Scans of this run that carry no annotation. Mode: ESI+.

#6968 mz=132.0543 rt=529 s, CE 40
mz[87.056]=4
mz[90.055]=100

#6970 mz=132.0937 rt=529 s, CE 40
mz[87.055]=4
mz[90.055]=100

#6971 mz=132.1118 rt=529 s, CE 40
mz[87.056]=5
mz[90.055]=100

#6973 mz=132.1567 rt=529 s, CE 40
mz[87.056]=4
mz[90.055]=100

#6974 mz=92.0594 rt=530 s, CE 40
mz[51.368]=10
mz[92.058]=100

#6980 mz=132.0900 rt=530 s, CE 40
mz[87.056]=4
mz[90.055]=100
mz[114.066]=4

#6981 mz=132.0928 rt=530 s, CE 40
mz[87.055]=4
mz[90.055]=100

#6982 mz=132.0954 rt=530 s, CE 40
mz[87.056]=4
mz[90.055]=100

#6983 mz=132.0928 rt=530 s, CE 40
mz[87.055]=5
mz[90.055]=100
mz[114.066]=3

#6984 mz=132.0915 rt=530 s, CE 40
mz[87.056]=5
mz[90.055]=100

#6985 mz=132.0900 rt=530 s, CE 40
mz[87.056]=4
mz[90.055]=100
mz[114.066]=3

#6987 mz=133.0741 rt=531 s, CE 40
mz[88.059]=4
mz[90.055]=55
mz[91.058]=100
mz[115.070]=4

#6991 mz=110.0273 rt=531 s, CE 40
mz[92.017]=100
mz[110.027]=58

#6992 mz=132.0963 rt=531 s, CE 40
mz[87.055]=4
mz[90.055]=100

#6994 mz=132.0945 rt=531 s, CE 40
mz[87.056]=5
mz[90.055]=100

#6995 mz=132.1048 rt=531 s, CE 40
mz[87.055]=4
mz[90.055]=100

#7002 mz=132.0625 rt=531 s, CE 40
mz[87.056]=5
mz[90.055]=100

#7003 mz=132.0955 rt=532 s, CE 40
mz[87.055]=4
mz[90.055]=100

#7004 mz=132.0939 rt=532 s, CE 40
mz[87.056]=4
mz[90.055]=100

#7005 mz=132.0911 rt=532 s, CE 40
mz[87.056]=4
mz[90.055]=100

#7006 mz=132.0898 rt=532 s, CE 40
mz[87.055]=4
mz[90.055]=100

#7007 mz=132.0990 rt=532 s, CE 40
mz[87.056]=4
mz[90.055]=100
mz[114.067]=3

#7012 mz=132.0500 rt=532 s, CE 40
mz[87.056]=4
mz[90.055]=100
mz[114.067]=3

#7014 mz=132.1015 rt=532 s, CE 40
mz[87.055]=5
mz[90.055]=100

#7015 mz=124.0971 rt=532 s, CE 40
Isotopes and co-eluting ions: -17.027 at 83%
mz[112.039]=100

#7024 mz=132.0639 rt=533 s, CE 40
mz[87.055]=4
mz[90.055]=100

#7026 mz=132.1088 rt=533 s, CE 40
mz[87.056]=4
mz[90.055]=100

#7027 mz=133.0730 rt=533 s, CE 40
mz[67.887]=6
mz[79.986]=5
mz[90.055]=37
mz[91.058]=100

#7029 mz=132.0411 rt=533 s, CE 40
mz[87.056]=5
mz[90.055]=100
mz[114.067]=3

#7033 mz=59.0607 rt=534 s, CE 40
mz[51.943]=1
mz[59.061]=100

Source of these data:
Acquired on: Thermo Q Exactive HF-X Orbitrap
Method: positive ion data-dependent MS/MS
Run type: pooled QC
Sample: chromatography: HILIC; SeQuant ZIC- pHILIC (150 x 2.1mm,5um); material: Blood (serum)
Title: Aromatic Microbial Metabolite Hippuric Acid Potentiates Pro-Inflammatory Responses in Macrophages through TLR-MyD88 Signaling and Lipid Remodeling - Non-targeted metabolomics of C57BL/6 mice infected with Escherichia coli
Repository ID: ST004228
